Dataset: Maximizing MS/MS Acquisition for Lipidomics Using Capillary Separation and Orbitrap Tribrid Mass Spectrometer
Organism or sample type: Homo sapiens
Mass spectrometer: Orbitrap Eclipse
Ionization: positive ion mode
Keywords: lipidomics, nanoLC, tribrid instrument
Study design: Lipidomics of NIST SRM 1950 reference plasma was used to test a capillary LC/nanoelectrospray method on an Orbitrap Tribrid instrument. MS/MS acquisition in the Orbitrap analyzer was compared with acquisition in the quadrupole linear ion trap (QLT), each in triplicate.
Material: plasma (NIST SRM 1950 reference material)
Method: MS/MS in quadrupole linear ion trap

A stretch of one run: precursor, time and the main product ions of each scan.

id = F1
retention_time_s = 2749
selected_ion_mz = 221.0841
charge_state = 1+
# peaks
- [149.0110,999]
- [91.0040,297]
- [93.0900,172]
- [74.9650,117]
- [209.0220,89]
- [177.0880,88]
- [120.9900,76]
- [57.0020,72]
- [44.9460,55]
- [95.1101,54]
- [109.0731,52]
- [107.1130,44]
- [92.0681,41]
- [181.1590,39]

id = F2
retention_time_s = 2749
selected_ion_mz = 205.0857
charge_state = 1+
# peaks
- [149.9780,999]
- [188.0790,361]
- [148.9941,342]
- [145.9990,315]
- [178.0111,300]
- [119.0681,262]
- [131.9391,234]
- [143.0990,219]
- [163.8570,185]
- [132.9591,180]
- [190.8910,171]
- [135.9520,164]
- [121.0021,158]
- [87.9450,156]

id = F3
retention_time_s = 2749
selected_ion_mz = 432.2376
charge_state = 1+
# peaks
- [119.1031,999]
- [134.9440,400]
- [414.3150,97]
- [69.0141,88]
- [362.0381,86]
- [281.0731,83]
- [82.9391,79]
- [133.1490,68]
- [360.1421,61]
- [91.0100,51]
- [73.9200,50]
- [209.0440,48]
- [166.9370,48]
- [81.0210,37]

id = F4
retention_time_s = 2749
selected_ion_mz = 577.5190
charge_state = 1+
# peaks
- [95.0531,999]
- [83.0411,680]
- [81.0570,629]
- [109.1261,607]
- [97.1190,547]
- [71.0350,475]
- [265.2740,443]
- [85.0700,411]
- [69.0151,362]
- [239.1701,320]
- [135.1071,302]
- [121.0720,275]
- [66.9980,224]
- [247.1780,183]

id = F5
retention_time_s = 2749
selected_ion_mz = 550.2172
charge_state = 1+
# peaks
- [384.7300,999]
- [426.7890,629]
- [468.9370,372]
- [356.7420,300]
- [510.9620,165]
- [239.0891,63]
- [383.6730,61]
- [222.0630,59]
- [241.0670,58]
- [221.1420,56]
- [222.9510,48]
- [371.9791,42]
- [240.1850,35]
- [239.8830,32]

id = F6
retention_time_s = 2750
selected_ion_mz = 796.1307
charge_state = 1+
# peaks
- [102.0571,999]
- [183.9901,249]
- [103.0681,174]
- [94.9470,105]
- [586.8370,101]
- [398.9660,87]
- [527.7430,87]
- [780.1620,83]
- [462.8300,82]
- [162.8480,82]
- [200.0441,74]
- [751.7810,74]
- [617.8870,66]
- [511.8961,64]

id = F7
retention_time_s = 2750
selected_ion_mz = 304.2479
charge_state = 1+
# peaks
- [111.0971,999]
- [69.0291,435]
- [99.0630,305]
- [112.9810,183]
- [215.0531,136]
- [72.9971,126]
- [143.0360,110]
- [54.9790,110]
- [88.0991,94]
- [81.0310,85]
- [286.1501,72]
- [83.0720,65]
- [159.8760,54]
- [142.0000,45]

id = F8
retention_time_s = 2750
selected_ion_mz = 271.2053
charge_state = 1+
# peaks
- [142.0101,999]
- [88.1240,490]
- [130.1270,367]
- [56.9350,325]
- [54.9160,224]
- [95.0410,221]
- [109.0290,207]
- [147.0041,199]
- [253.2651,187]
- [215.0740,172]
- [69.0520,159]
- [83.0760,150]
- [99.0790,143]
- [85.0621,137]

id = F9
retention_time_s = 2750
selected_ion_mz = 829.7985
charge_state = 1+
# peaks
- [570.5760,999]
- [523.5580,395]
- [184.0370,156]
- [81.1080,42]
- [646.4630,33]
- [272.1610,28]
- [83.0380,25]
- [646.7960,25]
- [524.1490,24]
- [97.0630,21]

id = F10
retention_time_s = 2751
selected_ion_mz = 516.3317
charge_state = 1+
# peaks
- [102.0981,999]
- [119.0750,231]
- [88.0721,129]
- [85.0860,77]
- [415.2750,61]
- [89.0660,41]
- [135.1060,38]
- [355.2210,34]
- [74.0500,22]
- [281.1260,21]

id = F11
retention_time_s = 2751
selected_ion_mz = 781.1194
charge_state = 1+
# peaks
- [88.1220,999]
- [552.0151,788]
- [184.0640,719]
- [583.9830,380]
- [598.5970,353]
- [86.0590,237]
- [524.9800,234]
- [576.5211,198]
- [146.8810,195]
- [722.7270,193]
- [468.1830,126]
- [467.0311,125]
- [509.8230,124]
- [355.8740,93]

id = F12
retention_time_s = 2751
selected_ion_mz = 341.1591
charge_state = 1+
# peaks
- [91.0630,999]
- [99.0001,849]
- [72.9670,355]
- [324.9760,267]
- [71.0881,63]
- [323.2071,59]
- [56.9700,56]
- [83.0481,50]
- [85.0730,49]
- [95.0530,47]
- [81.0490,43]
- [93.0051,37]
- [67.0371,29]
- [54.9210,28]

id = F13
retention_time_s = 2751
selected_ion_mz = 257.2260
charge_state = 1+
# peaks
- [56.9830,999]
- [95.1300,613]
- [142.0330,362]
- [83.0800,357]
- [133.0670,340]
- [69.0540,322]
- [196.9821,318]
- [55.0660,296]
- [200.9871,293]
- [161.0361,288]
- [199.0220,269]
- [183.1280,266]
- [141.0061,255]
- [149.0980,238]

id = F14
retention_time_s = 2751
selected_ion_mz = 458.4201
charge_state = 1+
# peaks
- [308.3531,999]
- [88.0350,883]
- [127.1290,756]
- [203.0331,313]
- [357.6971,283]
- [181.0601,247]
- [405.4010,245]
- [73.9991,234]
- [123.0151,157]
- [114.8701,157]
- [151.0970,154]
- [349.1480,150]
- [85.0670,145]
- [199.2491,135]

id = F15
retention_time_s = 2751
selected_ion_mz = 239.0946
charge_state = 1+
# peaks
- [222.1281,999]
- [73.0020,284]
- [91.0530,229]
- [89.0730,219]
- [56.9480,206]
- [194.1060,191]
- [198.0410,178]
- [97.0230,161]
- [123.0280,160]
- [92.0121,145]
- [170.0560,134]
- [196.8120,131]
- [141.9450,131]
- [68.9850,131]

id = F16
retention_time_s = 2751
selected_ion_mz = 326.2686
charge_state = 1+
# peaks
- [58.9931,999]
- [241.8440,903]
- [326.2690,816]
- [242.1910,692]
- [87.9840,393]
- [120.9710,309]
- [70.9980,274]
- [57.0130,252]
- [117.0410,183]
- [89.0650,171]
- [85.0220,170]
- [182.9960,159]
- [165.0140,130]
- [95.0560,127]

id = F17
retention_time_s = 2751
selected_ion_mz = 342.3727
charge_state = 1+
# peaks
- [56.9601,999]
- [98.9660,989]
- [99.9240,426]
- [73.0270,395]
- [70.9991,373]
- [83.0860,292]
- [91.1220,267]
- [94.9791,245]
- [97.0550,244]
- [54.9720,219]
- [85.0261,206]
- [74.1040,160]
- [324.3191,155]
- [87.9770,151]

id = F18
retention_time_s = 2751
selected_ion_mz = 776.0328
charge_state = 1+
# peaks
- [510.9850,999]
- [468.9450,650]
- [426.7710,569]
- [715.9940,564]
- [542.9271,539]
- [384.7520,510]
- [514.8190,509]
- [578.8491,324]
- [606.0360,321]
- [483.9150,291]
- [564.7740,193]
- [591.8880,190]
- [552.9430,157]
- [441.7680,146]

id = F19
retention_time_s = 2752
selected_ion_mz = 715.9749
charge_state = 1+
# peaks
- [426.8030,999]
- [511.0280,974]
- [468.8980,807]
- [384.7190,800]
- [578.9941,648]
- [606.0211,501]
- [514.8680,488]
- [542.9041,444]
- [483.9150,423]
- [441.8160,322]
- [400.7770,250]
- [399.8380,229]
- [592.1580,172]
- [565.0440,159]

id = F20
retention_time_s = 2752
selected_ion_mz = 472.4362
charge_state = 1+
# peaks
- [102.0810,999]
- [356.8860,547]
- [88.0130,476]
- [231.1601,386]
- [73.9460,246]
- [370.2370,201]
- [82.9750,127]
- [213.0760,119]
- [454.3390,113]
- [403.1890,113]
- [372.0191,107]
- [399.9330,94]
- [227.0850,89]
- [419.3700,88]

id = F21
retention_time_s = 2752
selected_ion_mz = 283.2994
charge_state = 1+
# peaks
- [142.0491,999]
- [88.1080,396]
- [54.8931,111]

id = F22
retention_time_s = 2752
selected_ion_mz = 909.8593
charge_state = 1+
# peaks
- [608.6270,999]
- [607.5601,693]
- [609.6230,421]
- [610.6030,296]
- [606.6151,283]
- [95.0791,148]
- [605.6660,140]
- [579.5721,113]
- [578.5530,106]
- [637.0411,106]
- [636.6000,100]
- [635.4791,95]
- [891.9620,93]
- [608.0160,87]

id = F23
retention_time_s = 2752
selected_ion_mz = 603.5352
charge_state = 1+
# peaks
- [265.2170,999]
- [82.9681,804]
- [81.0510,802]
- [135.0491,698]
- [97.1081,630]
- [121.0360,625]
- [109.0790,562]
- [68.9931,493]
- [67.0910,378]
- [111.1341,322]
- [123.0950,313]
- [107.1040,309]
- [149.0121,287]
- [247.2520,229]

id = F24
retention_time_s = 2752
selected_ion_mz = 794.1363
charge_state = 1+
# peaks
- [102.0990,999]
- [183.9720,621]
- [85.9960,141]
- [500.8221,102]
- [382.8881,86]
- [396.2570,84]
- [583.0090,78]
- [508.7640,78]
- [604.4740,58]
- [167.1111,47]
- [195.0221,46]
- [524.0160,45]
- [290.8680,45]
- [683.6640,45]

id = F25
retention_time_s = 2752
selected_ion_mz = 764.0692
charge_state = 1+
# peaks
- [102.1040,999]
- [88.1070,214]
- [184.1300,153]
- [511.9030,132]
- [620.8250,126]
- [496.7341,103]
- [470.7660,76]
- [287.2121,69]
- [469.7470,66]
- [388.0000,61]
- [609.6670,61]
- [497.1690,59]
- [660.0961,59]
- [700.8360,57]

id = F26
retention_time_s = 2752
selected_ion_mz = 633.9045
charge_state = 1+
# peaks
- [467.8140,999]
- [509.9330,951]
- [551.9550,947]
- [383.6820,816]
- [95.0710,700]
- [355.8530,576]
- [81.0330,574]
- [425.7700,571]
- [524.8311,555]
- [83.0350,436]
- [265.2291,392]
- [440.8250,358]
- [96.9990,350]
- [482.6960,333]

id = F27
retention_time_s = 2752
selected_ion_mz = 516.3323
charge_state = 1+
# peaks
- [225.0980,999]
- [221.0370,719]
- [239.0480,710]
- [355.0480,341]
- [285.2080,321]
- [119.1211,289]
- [227.0230,283]
- [328.2301,279]
- [224.7770,218]
- [72.9030,205]
- [499.2490,186]
- [355.9850,171]
- [359.0840,170]
- [284.8240,163]

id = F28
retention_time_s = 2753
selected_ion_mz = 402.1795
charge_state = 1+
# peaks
- [225.9660,999]
- [296.1631,882]
- [225.0860,846]
- [240.0480,641]
- [239.1110,616]
- [99.0861,610]
- [222.1160,471]
- [221.1060,412]
- [300.0610,313]
- [295.0681,259]
- [149.0100,208]
- [167.0080,188]
- [171.1550,176]
- [100.0790,171]

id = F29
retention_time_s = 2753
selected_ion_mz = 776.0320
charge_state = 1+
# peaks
- [512.8801,999]
- [428.8441,677]
- [516.7090,561]
- [580.9160,518]
- [718.0920,502]
- [593.9300,446]
- [544.7921,427]
- [566.1290,407]
- [517.7161,376]
- [497.9120,360]
- [443.8961,307]
- [485.7740,303]
- [400.6620,297]
- [608.0820,267]

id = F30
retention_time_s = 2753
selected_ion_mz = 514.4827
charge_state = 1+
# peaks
- [88.0300,999]
- [88.9780,192]
- [385.7440,115]
- [121.0240,50]
- [497.3500,47]
- [400.0141,40]
- [413.2881,40]
- [421.0211,36]
- [496.9920,30]
- [102.0361,28]
- [357.9261,27]
- [403.3020,24]
- [262.9910,22]
- [400.8270,22]

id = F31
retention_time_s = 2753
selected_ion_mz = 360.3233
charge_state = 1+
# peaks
- [99.0040,999]
- [100.0070,465]
- [270.1620,192]
- [54.9620,84]
- [341.2241,77]
- [56.9490,49]
- [226.1261,43]
- [72.9530,39]
- [71.0070,37]
- [97.1110,35]
- [84.9900,34]
- [95.0860,26]
- [177.1360,25]
- [269.0531,23]

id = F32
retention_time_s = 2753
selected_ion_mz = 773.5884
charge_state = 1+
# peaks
- [315.3470,999]
- [314.2990,705]
- [184.1051,400]
- [510.8441,350]
- [592.4250,270]
- [578.9930,265]
- [716.5421,265]
- [146.9440,254]
- [426.7860,242]
- [592.7480,178]
- [384.6800,166]
- [715.9340,159]
- [543.0130,155]
- [605.9860,147]

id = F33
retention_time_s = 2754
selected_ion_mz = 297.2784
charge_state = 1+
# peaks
- [227.0291,999]
- [224.9830,307]
- [91.0560,305]
- [81.0950,195]
- [56.9540,193]
- [54.9230,183]
- [226.0751,164]
- [228.9440,162]
- [72.9561,154]
- [283.0580,149]
- [97.0910,142]
- [69.0510,135]
- [92.9680,119]
- [281.0380,105]

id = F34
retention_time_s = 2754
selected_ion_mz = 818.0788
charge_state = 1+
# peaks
- [184.1310,999]
- [552.9171,549]
- [526.9301,440]
- [385.0420,426]
- [511.1731,257]
- [398.8551,222]
- [758.2270,211]
- [537.2881,208]
- [585.0751,206]
- [762.4780,196]
- [584.0650,180]
- [426.6720,175]
- [412.9780,175]
- [355.0770,171]

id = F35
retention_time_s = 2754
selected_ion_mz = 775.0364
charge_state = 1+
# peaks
- [315.2770,999]
- [509.9750,501]
- [314.2461,484]
- [714.9880,350]
- [425.8380,262]
- [541.8710,246]
- [577.9340,242]
- [467.8541,219]
- [605.0801,210]
- [513.8260,207]
- [482.7961,205]
- [383.9920,128]
- [551.9370,107]
- [440.6910,82]

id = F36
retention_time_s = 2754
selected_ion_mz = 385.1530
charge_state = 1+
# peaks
- [227.0571,999]
- [225.0591,587]
- [223.0220,385]
- [148.9861,340]
- [241.0910,305]
- [225.9710,303]
- [301.0461,299]
- [239.0540,269]
- [167.0400,199]
- [220.9790,177]
- [72.9530,175]
- [298.0301,169]
- [161.9320,153]
- [245.9150,146]

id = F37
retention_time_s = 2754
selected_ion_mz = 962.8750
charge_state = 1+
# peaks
- [102.0980,999]
- [605.5571,308]
- [298.8850,275]
- [706.7810,259]
- [660.4710,232]
- [577.7161,231]
- [592.2660,208]
- [780.8810,205]
- [340.9321,189]
- [95.0201,186]
- [83.0850,186]
- [526.0270,184]
- [312.2251,165]
- [198.1750,164]

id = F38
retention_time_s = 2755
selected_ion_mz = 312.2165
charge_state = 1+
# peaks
- [240.0350,999]
- [221.9700,936]
- [56.9460,539]
- [249.1490,500]
- [225.9570,390]
- [220.9310,329]
- [238.9450,317]
- [72.9790,288]
- [225.0670,258]
- [267.0580,216]
- [228.1501,203]
- [164.9390,173]
- [277.0831,165]
- [91.0680,139]

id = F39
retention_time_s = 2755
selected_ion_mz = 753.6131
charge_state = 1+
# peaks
- [184.0891,999]
- [185.0211,326]
- [551.0780,124]
- [570.5961,111]
- [186.2090,73]
- [185.8930,41]
- [125.1171,39]
- [399.0461,29]
- [150.1601,21]
- [482.5640,21]
- [508.8360,20]

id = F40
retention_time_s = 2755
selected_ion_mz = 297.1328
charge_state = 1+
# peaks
- [227.0450,999]
- [90.9891,295]
- [225.0490,295]
- [72.9911,239]
- [57.0531,223]
- [80.9591,140]
- [228.8870,124]
- [282.8730,123]
- [75.0160,122]
- [93.0830,108]
- [69.0381,85]
- [111.1460,83]
- [95.0270,80]
- [71.0990,80]

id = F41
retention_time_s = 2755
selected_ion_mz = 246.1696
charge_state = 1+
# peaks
- [69.0840,999]
- [162.0040,602]
- [83.0550,416]
- [218.1220,385]
- [99.0421,312]
- [111.0970,276]
- [72.9451,271]
- [97.0811,246]
- [101.0281,233]
- [159.9410,223]
- [168.9511,217]
- [54.9781,210]
- [160.9621,193]
- [204.0620,169]

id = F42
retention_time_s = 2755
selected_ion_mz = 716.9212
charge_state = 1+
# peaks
- [511.9550,999]
- [579.7930,732]
- [469.8370,723]
- [427.7690,582]
- [385.7430,507]
- [515.8120,476]
- [607.1330,430]
- [484.8741,350]
- [399.7021,324]
- [442.7170,309]
- [384.7440,304]
- [357.8050,297]
- [592.9880,285]
- [543.8831,274]

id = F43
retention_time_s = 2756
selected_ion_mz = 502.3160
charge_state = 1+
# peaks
- [88.0831,999]
- [74.0060,111]
- [102.1020,56]
- [119.0370,55]
- [88.9951,51]
- [75.0570,42]
- [484.2610,36]
- [123.1261,27]
- [359.2371,25]
- [133.0960,24]
- [264.1051,24]
- [427.2750,23]
- [390.3060,21]
- [158.9281,21]

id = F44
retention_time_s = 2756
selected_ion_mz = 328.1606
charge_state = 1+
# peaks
- [221.0650,999]
- [239.0540,916]
- [225.0071,285]
- [99.0141,284]
- [227.0341,104]
- [88.0651,103]
- [57.0030,83]
- [102.0460,74]
- [229.0690,73]
- [90.9390,73]
- [238.1860,66]
- [69.0441,63]
- [175.0991,59]
- [70.9900,57]

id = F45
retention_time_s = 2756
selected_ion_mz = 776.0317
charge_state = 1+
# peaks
- [718.9460,999]
- [513.9510,738]
- [88.0721,649]
- [512.7961,637]
- [581.9420,495]
- [516.7940,464]
- [444.8541,415]
- [386.8010,392]
- [608.9320,360]
- [428.9270,359]
- [486.0780,344]
- [471.9320,344]
- [529.8400,340]
- [517.7910,329]

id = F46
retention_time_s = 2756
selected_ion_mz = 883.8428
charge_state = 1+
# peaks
- [581.5610,999]
- [582.5710,738]
- [609.7040,467]
- [610.6151,412]
- [580.5590,275]
- [608.6730,249]
- [579.5790,120]
- [95.9870,71]
- [627.5001,64]
- [111.1060,64]
- [611.1160,63]
- [80.9420,60]
- [97.1210,56]
- [83.1010,55]

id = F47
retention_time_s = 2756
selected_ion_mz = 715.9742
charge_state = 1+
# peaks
- [512.9540,999]
- [428.8290,935]
- [386.8701,868]
- [470.8191,708]
- [580.8630,659]
- [607.9191,554]
- [523.7950,511]
- [565.8620,373]
- [516.8510,343]
- [443.7880,315]
- [485.7870,301]
- [495.8020,269]
- [427.8051,263]
- [544.7770,244]

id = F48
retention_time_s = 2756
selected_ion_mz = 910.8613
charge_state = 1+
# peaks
- [608.5450,999]
- [609.5181,617]
- [610.7190,492]
- [607.6080,388]
- [611.5280,200]
- [606.1310,167]
- [111.0560,145]
- [606.4320,139]
- [580.7451,134]
- [80.9060,128]
- [509.2910,99]
- [463.6740,98]
- [97.0360,96]
- [557.4990,90]

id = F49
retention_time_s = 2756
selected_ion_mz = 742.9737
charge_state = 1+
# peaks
- [619.8911,999]
- [537.9780,996]
- [510.9540,879]
- [495.8321,703]
- [411.7440,614]
- [453.7160,322]
- [184.0561,177]
- [426.8580,173]
- [524.8580,160]
- [468.9700,148]
- [383.6861,127]
- [536.9481,125]
- [620.3930,125]
- [564.8310,124]

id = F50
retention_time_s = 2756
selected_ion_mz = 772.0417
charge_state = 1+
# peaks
- [239.1000,999]
- [225.0370,878]
- [299.0430,789]
- [221.0670,734]
- [149.0950,555]
- [167.0250,376]
- [711.9580,337]
- [369.3160,322]
- [294.9190,316]
- [368.9920,305]
- [184.0220,281]
- [295.3410,268]
- [506.8840,267]
- [489.8551,240]

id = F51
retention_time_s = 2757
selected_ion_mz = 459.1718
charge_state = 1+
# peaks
- [225.0660,999]
- [225.9500,796]
- [239.9540,757]
- [300.1610,717]
- [222.0190,656]
- [148.9760,594]
- [167.0190,567]
- [221.1210,541]
- [239.1130,525]
- [383.2250,497]
- [298.9980,445]
- [158.9010,444]
- [167.9380,414]
- [150.0040,347]

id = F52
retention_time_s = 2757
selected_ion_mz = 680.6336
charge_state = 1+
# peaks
- [607.3850,999]
- [551.4620,964]
- [495.3751,735]
- [662.5610,454]
- [312.3520,406]
- [663.4110,276]
- [514.8590,255]
- [530.0381,195]
- [430.7280,190]
- [607.8240,151]
- [473.0670,151]
- [557.1260,140]
- [369.3560,138]
- [445.8791,136]

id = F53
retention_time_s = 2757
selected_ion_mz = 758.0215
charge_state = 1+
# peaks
- [183.9921,999]
- [358.9190,137]
- [552.9680,132]
- [298.8480,117]
- [299.1750,85]
- [355.1601,81]
- [384.7450,69]
- [415.0351,65]
- [239.2180,62]
- [503.0640,51]
- [356.8970,50]
- [166.8990,42]
- [148.9290,39]
- [525.8931,36]

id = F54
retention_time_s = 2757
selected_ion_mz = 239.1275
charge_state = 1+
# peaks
- [221.0990,999]
- [91.0340,995]
- [73.0420,700]
- [105.0150,384]
- [57.0030,341]
- [89.0110,314]
- [109.1020,243]
- [220.7900,231]
- [95.0220,225]
- [149.1820,219]
- [123.1300,175]
- [165.0670,160]
- [133.0850,154]
- [69.0030,128]

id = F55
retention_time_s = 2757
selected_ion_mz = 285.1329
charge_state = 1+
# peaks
- [268.8740,999]
- [144.0691,956]
- [99.0400,853]
- [142.0791,634]
- [143.1140,595]
- [87.9850,555]
- [160.9640,510]
- [56.9860,483]
- [62.9720,372]
- [89.0170,347]
- [108.9630,334]
- [225.0780,328]
- [69.0870,314]
- [125.0360,301]

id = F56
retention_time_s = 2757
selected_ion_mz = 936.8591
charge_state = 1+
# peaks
- [607.5570,999]
- [365.3321,794]
- [635.6610,786]
- [102.0700,715]
- [637.5720,667]
- [714.7280,660]
- [605.6880,636]
- [846.5551,621]
- [638.3721,614]
- [663.7220,612]
- [334.0650,594]
- [694.8250,482]
- [280.9930,473]
- [289.0201,470]

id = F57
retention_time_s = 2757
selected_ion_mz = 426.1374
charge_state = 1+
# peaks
- [355.6790,999]
- [228.9270,541]
- [271.1070,403]
- [349.0060,149]
- [101.0400,116]
- [384.0340,73]
- [397.7171,57]
- [230.9010,54]
- [369.7630,53]
- [356.3931,48]
- [289.0251,40]
- [123.1421,39]
- [56.9571,37]
- [58.9430,37]

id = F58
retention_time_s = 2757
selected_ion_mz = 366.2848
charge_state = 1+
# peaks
- [88.0011,999]
- [56.9000,772]
- [101.0000,472]
- [59.0121,256]
- [100.0930,237]
- [157.0510,205]
- [349.1900,183]
- [134.9931,164]
- [74.0680,155]
- [102.0830,153]
- [57.9800,138]
- [306.1400,120]
- [71.0910,118]
- [349.7241,117]

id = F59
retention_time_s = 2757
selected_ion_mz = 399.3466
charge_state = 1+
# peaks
- [88.0911,999]
- [372.7950,899]
- [356.7940,769]
- [249.2340,591]
- [277.1960,495]
- [56.9660,428]
- [267.2701,378]
- [239.0130,376]
- [74.1060,257]
- [111.0870,225]
- [70.9910,204]
- [165.1440,191]
- [129.0450,186]
- [85.0741,184]

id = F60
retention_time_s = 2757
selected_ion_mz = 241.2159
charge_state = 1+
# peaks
- [57.0250,999]
- [223.1200,597]
- [69.0741,583]
- [105.0860,550]
- [83.0950,418]
- [95.0400,400]
- [185.0891,322]
- [123.0511,315]
- [97.0860,302]
- [163.0751,276]
- [42.9090,275]
- [113.9740,258]
- [108.9770,249]
- [170.9910,224]
